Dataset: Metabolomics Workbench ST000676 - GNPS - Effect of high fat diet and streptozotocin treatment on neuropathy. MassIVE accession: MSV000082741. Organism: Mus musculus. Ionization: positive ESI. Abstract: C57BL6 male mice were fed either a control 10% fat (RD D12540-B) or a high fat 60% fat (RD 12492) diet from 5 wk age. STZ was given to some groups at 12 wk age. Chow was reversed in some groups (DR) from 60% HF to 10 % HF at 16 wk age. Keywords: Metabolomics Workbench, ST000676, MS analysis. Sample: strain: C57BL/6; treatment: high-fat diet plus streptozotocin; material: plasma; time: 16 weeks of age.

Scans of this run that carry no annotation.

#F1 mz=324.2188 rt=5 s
Mz = [324.2140, 307.2678, 307.2397, 307.1742, 289.2617, 289.1772, 282.9709, 279.1584, 279.0902, 264.9836, 262.9657, 262.8942, 262.0046, 231.1261, 223.1145, 205.0844, 196.9151, 149.0228, 123.0753, 115.0808, 113.0639, 88.1116];
relInt = [999, 73, 40, 16, 14, 108, 50, 337, 79, 22, 18, 65, 18, 21, 37, 128, 15, 315, 23, 18, 15, 17];

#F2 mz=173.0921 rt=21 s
Mz = [173.0888, 145.0945, 131.0782, 127.0839, 116.0690, 102.0537, 99.0908, 99.0539, 58.0663, 56.0515];
relInt = [999, 815, 29, 27, 28, 331, 53, 36, 115, 222];

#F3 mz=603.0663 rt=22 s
Mz = [550.5500, 542.9590, 520.8069, 520.6384, 482.8859, 462.8499, 438.7984, 423.0005, 422.8242, 422.6566, 306.7423, 304.7394, 294.8710, 292.8745, 288.7702, 276.8996, 270.8286, 268.8343, 260.9257, 219.0263, 114.8919, 112.8953];
relInt = [152, 204, 108, 94, 93, 119, 150, 100, 95, 999, 237, 287, 116, 139, 122, 110, 133, 99, 114, 140, 279, 402];

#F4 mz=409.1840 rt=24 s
Mz = [409.1819, 310.8475, 308.8533, 302.7430, 292.8748, 276.8983, 268.9975, 268.8297, 260.9272, 252.8552, 244.9526, 234.9179, 228.9763, 228.8107, 212.8699, 210.8719, 186.9925, 136.9383, 114.8924, 112.8957, 104.9909, 80.9487];
relInt = [999, 90, 8, 12, 27, 39, 46, 131, 10, 26, 64, 12, 6, 41, 25, 9, 36, 21, 54, 196, 19, 12];

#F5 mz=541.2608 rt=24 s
Mz = [541.2587, 458.8780, 442.9048, 442.7322, 440.9057, 376.9310, 376.8673, 360.9032, 300.9467, 294.9300, 294.8734, 292.8761, 284.9747, 278.8991, 276.9027, 262.9235, 260.9244, 218.9428, 138.9366, 136.9395, 114.8931, 112.8949];
relInt = [999, 103, 99, 13, 15, 55, 13, 28, 28, 16, 142, 20, 15, 143, 32, 14, 14, 26, 14, 40, 110, 40];

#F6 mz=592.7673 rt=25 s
Mz = [592.7708, 510.9346, 510.7536, 494.9640, 494.8014, 494.7748, 412.7869, 346.9898, 330.9569, 316.9204, 314.9776, 300.9431, 296.8702, 294.8738, 292.8745, 284.9737, 270.8266, 218.9397, 166.9483, 136.9380, 114.8931, 112.8959];
relInt = [999, 213, 128, 226, 170, 122, 161, 117, 363, 132, 123, 150, 132, 347, 302, 125, 241, 126, 242, 175, 274, 319];

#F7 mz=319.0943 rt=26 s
Mz = [319.0957, 260.9290, 258.9785, 236.9146, 236.8837, 234.9167, 220.9397, 218.9418, 168.9473, 138.9377, 136.9401, 112.8965, 96.9227];
relInt = [999, 8, 32, 79, 10, 8, 121, 70, 14, 268, 145, 11, 8];

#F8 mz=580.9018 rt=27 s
Mz = [580.9008, 520.9899, 498.8940, 482.9185, 480.9222, 423.0051, 416.8930, 401.0347, 400.9336, 341.0077, 325.0317, 318.9191, 316.9211, 303.1166, 302.9449, 301.1395, 300.9460, 234.9163, 220.9400, 218.9437, 138.9381, 136.9385];
relInt = [989, 999, 150, 373, 104, 777, 107, 180, 109, 437, 214, 286, 344, 447, 172, 126, 148, 323, 178, 337, 118, 345];

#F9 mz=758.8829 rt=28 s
Mz = [758.8878, 699.1859, 699.0620, 698.9201, 698.8927, 698.8399, 660.9554, 660.9248, 660.9041, 616.8584, 594.8903, 594.8680, 578.9107, 578.8826, 578.8043, 562.9047, 532.9114, 480.9238, 473.0751, 425.1368, 398.9214, 316.9221];
relInt = [999, 162, 175, 237, 262, 312, 170, 234, 182, 211, 173, 208, 639, 205, 182, 303, 327, 674, 185, 234, 189, 500];

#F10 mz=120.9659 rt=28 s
Mz = [120.9653, 103.0639, 93.0735, 93.0332, 91.0509, 79.9912, 77.0402, 65.0404, 61.0651];
relInt = [999, 8, 23, 56, 37, 244, 31, 46, 149];

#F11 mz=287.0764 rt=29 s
Mz = [287.0778, 270.1621, 268.9839, 252.2110, 245.1475, 242.9591, 241.0011, 234.1583, 228.1276, 218.9451, 204.9677, 203.1338, 201.0835, 144.9294, 142.0895, 136.9389, 122.9652, 122.9212, 120.9693, 114.8961, 112.8955, 78.9564];
relInt = [999, 13, 15, 15, 10, 65, 10, 12, 9, 28, 123, 13, 10, 17, 9, 87, 44, 31, 16, 22, 17, 19];

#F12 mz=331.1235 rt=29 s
Mz = [331.1237, 271.1021, 104.9924];
relInt = [741, 999, 906];

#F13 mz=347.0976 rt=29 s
Mz = [347.0972, 287.0760, 120.9658];
relInt = [499, 829, 999];

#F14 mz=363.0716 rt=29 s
Mz = [363.0706, 346.0152, 303.0504, 136.9397];
relInt = [178, 40, 275, 999];

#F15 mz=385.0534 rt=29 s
Mz = [385.0542, 367.9984, 325.1047, 325.0320, 324.0009, 303.1136, 303.0502, 302.9417, 287.1194, 287.0752, 220.9408, 138.9398, 136.9403, 120.9666];
relInt = [999, 16, 15, 257, 13, 151, 361, 28, 12, 16, 13, 13, 322, 27];

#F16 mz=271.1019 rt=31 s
Mz = [271.1018, 254.1756, 254.1521, 253.1795, 253.1487, 211.1810, 211.1358, 202.9670, 187.1432, 185.0885, 177.1188, 170.0860, 170.0750, 151.1099, 149.0937, 123.0857, 121.1036, 114.8948, 114.8895, 112.8954, 108.0917, 62.9843];
relInt = [999, 25, 51, 17, 8, 23, 19, 11, 62, 11, 7, 7, 7, 7, 6, 12, 15, 40, 6, 61, 8, 8];

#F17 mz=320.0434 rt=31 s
Mz = [320.0453, 303.1846, 303.1440, 285.1398, 279.0365, 278.9715, 278.9498, 265.0973, 247.0031, 243.1562, 243.1057, 242.1242, 225.1529, 219.1116, 219.0082, 169.1256, 158.9911, 143.0765, 129.0906, 123.1186, 112.8952, 104.9909];
relInt = [999, 41, 10, 20, 112, 10, 10, 39, 14, 28, 14, 18, 22, 26, 13, 12, 30, 11, 10, 16, 19, 12];

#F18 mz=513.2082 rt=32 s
Mz = [455.1711, 453.1674, 437.1920, 287.1581, 287.0768];
relInt = [323, 877, 190, 102, 999];

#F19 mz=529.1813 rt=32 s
Mz = [455.1656, 453.1668, 303.1328, 303.0490, 114.8932];
relInt = [320, 999, 116, 178, 63];

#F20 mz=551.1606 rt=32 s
Mz = [453.1662, 447.1142];
relInt = [999, 66];

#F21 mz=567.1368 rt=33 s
Mz = [567.1359, 507.1235, 507.0184, 469.1606, 463.0913, 455.1643, 454.1700, 453.1798, 453.1646, 437.1974, 425.1313, 343.0375, 341.0155, 319.0943, 303.1051, 303.0510, 180.9649, 176.8741, 174.9503, 153.0998, 136.9762, 114.8933];
relInt = [590, 78, 68, 179, 999, 135, 77, 51, 38, 39, 391, 64, 245, 55, 35, 89, 205, 43, 30, 41, 257, 177];

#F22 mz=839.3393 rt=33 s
Mz = [839.3376, 453.1659, 425.1346];
relInt = [125, 999, 646];

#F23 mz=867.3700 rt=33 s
Mz = [867.3689, 454.8815, 454.3942, 454.0559, 453.1657, 451.7288];
relInt = [144, 184, 67, 47, 999, 39];

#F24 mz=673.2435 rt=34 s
Mz = [673.2437, 455.1700, 454.1801, 453.1709, 447.1122, 438.2041, 437.1894, 425.1348, 409.1623, 259.2016];
relInt = [465, 140, 41, 390, 82, 42, 217, 999, 214, 82];

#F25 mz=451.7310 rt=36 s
Mz = [435.3393, 435.1699, 433.3258, 392.1586, 300.1340, 183.0423, 165.0312, 133.0932];
relInt = [161, 999, 40, 153, 134, 157, 50, 89];

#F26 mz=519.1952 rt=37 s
Mz = [519.1965, 437.1939];
relInt = [161, 999];

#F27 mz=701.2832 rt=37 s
Mz = [701.2854, 581.2324, 455.1713, 454.1822, 454.1570, 453.1627, 437.1934, 286.2651];
relInt = [298, 94, 157, 37, 34, 999, 357, 33];

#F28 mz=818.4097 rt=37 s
Mz = [818.4106, 432.2372, 415.2110, 404.2068, 387.1802, 281.1375, 119.0856];
relInt = [323, 553, 999, 186, 290, 69, 93];

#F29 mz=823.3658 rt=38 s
Mz = [823.3646, 453.1658, 437.1925, 409.1615];
relInt = [405, 46, 999, 244];

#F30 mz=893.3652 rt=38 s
Mz = [893.3599, 479.1628, 478.1647, 454.1711, 453.1654];
relInt = [520, 912, 47, 61, 999];

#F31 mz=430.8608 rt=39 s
Mz = [415.2117, 414.2009, 413.1891, 396.1932, 297.1323, 280.1220, 279.1224, 151.0761, 136.0812, 135.0822, 133.0651, 129.0559, 120.0876, 119.0859];
relInt = [101, 217, 47, 53, 760, 61, 150, 47, 36, 44, 999, 32, 56, 113];

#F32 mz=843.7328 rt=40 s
Mz = [710.0702, 457.1760, 456.1691, 455.1926, 455.1690, 454.1750, 453.1658, 451.7231, 437.1904, 432.2392, 430.2263, 429.2390, 429.1945, 429.1689, 428.1364, 427.1447, 415.2103, 413.1959, 119.0879];
relInt = [30, 149, 271, 94, 227, 184, 999, 54, 113, 401, 149, 49, 47, 35, 101, 41, 616, 88, 83];

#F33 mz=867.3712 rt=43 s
Mz = [867.3685, 454.8824, 454.7240, 454.3952, 454.0566, 453.1662, 451.7287];
relInt = [121, 58, 32, 61, 41, 999, 36];

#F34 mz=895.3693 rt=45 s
Mz = [895.3707, 481.1623, 480.1692, 455.1678, 453.1652, 437.1894];
relInt = [390, 999, 38, 48, 404, 61];

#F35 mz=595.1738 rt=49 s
Mz = [595.1783, 535.1602, 491.1223, 453.1674, 437.1960, 401.0898, 317.1173];
relInt = [221, 999, 94, 39, 52, 51, 196];

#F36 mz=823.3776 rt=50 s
Mz = [823.3789, 455.1670, 454.1693, 453.1654, 439.1959, 438.1963, 437.1928, 409.1707];
relInt = [767, 117, 57, 112, 32, 39, 999, 317];

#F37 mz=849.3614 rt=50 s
Mz = [849.3710, 453.1661, 437.1932, 435.2457, 435.1611, 434.2451, 433.2407, 432.2383, 418.2205, 417.2169, 416.2145, 415.2108, 119.0857];
relInt = [408, 112, 299, 42, 999, 77, 74, 37, 103, 222, 215, 115, 30];

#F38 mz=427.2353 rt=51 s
Mz = [427.2336, 410.3172, 344.9790, 284.1840, 283.1693, 185.1171, 59.0636];
relInt = [999, 31, 10, 17, 6, 7, 184];

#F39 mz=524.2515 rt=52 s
Mz = [524.2544, 507.2240, 451.1643, 433.1517, 395.1023, 387.1922, 377.0914, 331.1311];
relInt = [198, 90, 999, 83, 185, 75, 46, 107];

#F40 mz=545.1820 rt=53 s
Mz = [545.1816, 489.1202, 425.1470, 88.1139];
relInt = [991, 999, 63, 47];

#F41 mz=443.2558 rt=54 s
Mz = [443.2529, 398.2051, 309.1367, 291.1128, 147.1159, 135.0814, 120.0902, 119.0859, 59.0628];
relInt = [999, 10, 11, 18, 37, 13, 9, 85, 282];

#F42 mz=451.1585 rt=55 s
Mz = [451.1626, 434.1819, 433.1565, 395.1010, 387.1955, 377.0899, 369.1803, 351.1360, 339.0437, 331.1302, 321.0279, 313.1208, 275.0684, 231.0754, 181.0234, 175.0144, 165.0302, 147.0209, 135.0829, 120.0885, 119.0857, 117.0100];
relInt = [999, 109, 85, 167, 69, 74, 17, 7, 25, 159, 20, 8, 26, 11, 7, 51, 19, 10, 9, 10, 22, 9];

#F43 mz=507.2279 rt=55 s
Mz = [507.2229, 451.1626, 433.1484, 395.1010, 387.1975, 377.0986, 331.1288, 111.0944];
relInt = [241, 999, 115, 234, 109, 30, 126, 47];

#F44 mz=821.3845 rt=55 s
Mz = [821.3811, 453.1643, 437.1933, 423.1512, 407.1828];
relInt = [588, 421, 999, 32, 829];

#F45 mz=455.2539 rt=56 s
Mz = [455.2526, 59.0629];
relInt = [999, 373];

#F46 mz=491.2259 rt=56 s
Mz = [491.2275, 474.2033, 456.2444, 432.2063, 431.2693, 429.1718, 414.2069, 414.1924, 409.2068, 409.1779, 409.1554, 280.1364, 279.1404, 135.0805, 120.0885, 119.0836, 59.0631];
relInt = [999, 8, 96, 15, 11, 55, 11, 11, 11, 25, 11, 9, 9, 8, 8, 28, 159];

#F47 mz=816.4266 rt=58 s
Mz = [816.4324, 432.2376, 420.1857, 419.1783, 415.2109, 402.2289, 397.1978, 385.2002, 281.1389, 251.1275, 235.1335, 133.0640, 119.0856];
relInt = [534, 518, 82, 56, 999, 339, 32, 438, 100, 520, 38, 84, 105];

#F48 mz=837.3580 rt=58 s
Mz = [837.3633, 453.1673, 438.1992, 437.1924, 423.1551];
relInt = [318, 999, 31, 35, 633];

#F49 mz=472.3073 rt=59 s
Mz = [472.3013, 455.3513, 455.2373, 437.2289, 427.2068, 411.9683, 303.1607, 153.0894, 133.0660, 119.0844, 102.1267, 88.1124, 88.0777, 74.0989, 59.0638];
relInt = [999, 23, 30, 76, 42, 39, 124, 53, 52, 20, 14, 463, 31, 36, 14];

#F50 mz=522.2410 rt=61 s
Mz = [522.2438, 505.2197, 479.2152, 466.1746, 449.1480, 393.0861, 385.1653, 337.0226, 265.1080, 260.9912, 105.0711];
relInt = [462, 410, 30, 30, 999, 328, 48, 75, 37, 39, 51];

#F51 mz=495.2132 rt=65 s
Mz = [495.2155, 477.3125, 435.1555, 312.2560, 185.0764, 184.0729, 124.9997, 105.1119, 104.1080];
relInt = [999, 83, 44, 10, 80, 277, 10, 9, 35];

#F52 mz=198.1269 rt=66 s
Mz = [198.1260, 196.1108, 183.1007, 182.0956, 181.0890, 180.0776, 168.0799, 167.0710, 166.0631, 165.0669, 154.0638, 143.0719, 142.0648, 130.0658];
relInt = [999, 18, 17, 481, 19, 28, 114, 198, 15, 16, 16, 30, 26, 18];

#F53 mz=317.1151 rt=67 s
Mz = [317.1147, 300.2624, 299.2620, 282.2500, 281.2484, 264.2401, 256.9594, 254.2559, 246.2337, 236.2445, 182.1743, 155.1432, 141.1267, 123.1193, 97.1002, 81.0684, 57.0732];
relInt = [999, 388, 33, 556, 63, 77, 34, 47, 65, 25, 18, 20, 17, 24, 21, 19, 18];

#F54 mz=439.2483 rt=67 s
Mz = [439.2463, 403.3319, 338.2142, 319.1560, 305.1739, 261.1136, 256.9637, 229.1243, 177.0887, 141.0720, 133.0608, 119.0852, 117.0661, 111.0404, 101.1054, 59.0627];
relInt = [999, 31, 57, 82, 89, 511, 25, 31, 27, 24, 100, 807, 33, 32, 36, 26];

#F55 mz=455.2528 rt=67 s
Mz = [455.2542, 453.7224, 414.2575, 397.2094, 59.0628];
relInt = [999, 12, 11, 13, 347];

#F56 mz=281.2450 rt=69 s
Mz = [281.2457, 263.2325, 245.2422, 245.2283, 225.1019, 207.0906, 206.0966, 198.0844, 161.0054, 151.0272, 150.0254, 149.0235, 135.0805, 133.0642, 122.0309, 121.0279, 109.1024, 95.0878, 84.0813, 57.0720];
relInt = [280, 97, 42, 88, 75, 159, 54, 60, 34, 999, 863, 567, 82, 37, 54, 47, 37, 42, 56, 51];

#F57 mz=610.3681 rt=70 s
Mz = [610.3650, 593.3901, 593.3317, 593.2819, 592.3712, 551.2395, 551.2148, 550.2654, 550.2127, 542.3444, 542.3205, 483.2525, 468.2765, 451.1598, 451.1251, 447.1842, 355.0696, 266.9980, 207.0293, 184.0725, 104.1090, 89.0617];
relInt = [999, 8, 8, 13, 10, 50, 20, 18, 14, 10, 37, 38, 7, 74, 7, 9, 32, 7, 7, 177, 6, 6];

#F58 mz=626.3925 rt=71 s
Mz = [626.3914, 568.3379, 550.3278, 184.0730];
relInt = [148, 999, 69, 146];

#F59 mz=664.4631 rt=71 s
Mz = [664.4590, 647.4404, 606.2975, 606.2679, 590.3265, 590.3001, 582.2918, 580.2977, 568.3392, 566.3240, 562.3010, 559.3798, 535.3179, 523.2341, 507.2532, 501.1672, 361.2798, 277.2180, 259.2115, 184.0779, 177.1110, 133.0878];
relInt = [999, 119, 24, 9, 26, 14, 82, 18, 14, 59, 19, 11, 13, 11, 15, 13, 16, 32, 11, 11, 13, 22];

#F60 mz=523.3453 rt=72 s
Mz = [523.3486, 505.3488, 505.3266, 443.3394, 337.2665, 187.0799, 186.0776, 185.0740, 184.0726, 125.0000, 105.1118, 104.1086];
relInt = [999, 24, 14, 6, 6, 28, 117, 99, 175, 8, 6, 6];

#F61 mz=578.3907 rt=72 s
Mz = [578.3918, 520.3392, 502.3279, 184.0733];
relInt = [169, 999, 53, 236];

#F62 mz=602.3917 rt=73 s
Mz = [602.3936, 544.3395, 526.3273, 184.0729];
relInt = [165, 999, 56, 152];

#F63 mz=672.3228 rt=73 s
Mz = [672.3190, 655.3126, 613.3221, 612.3027, 599.2478, 590.3182, 543.1926, 531.2499, 509.2041];
relInt = [963, 310, 49, 127, 59, 999, 36, 361, 221];
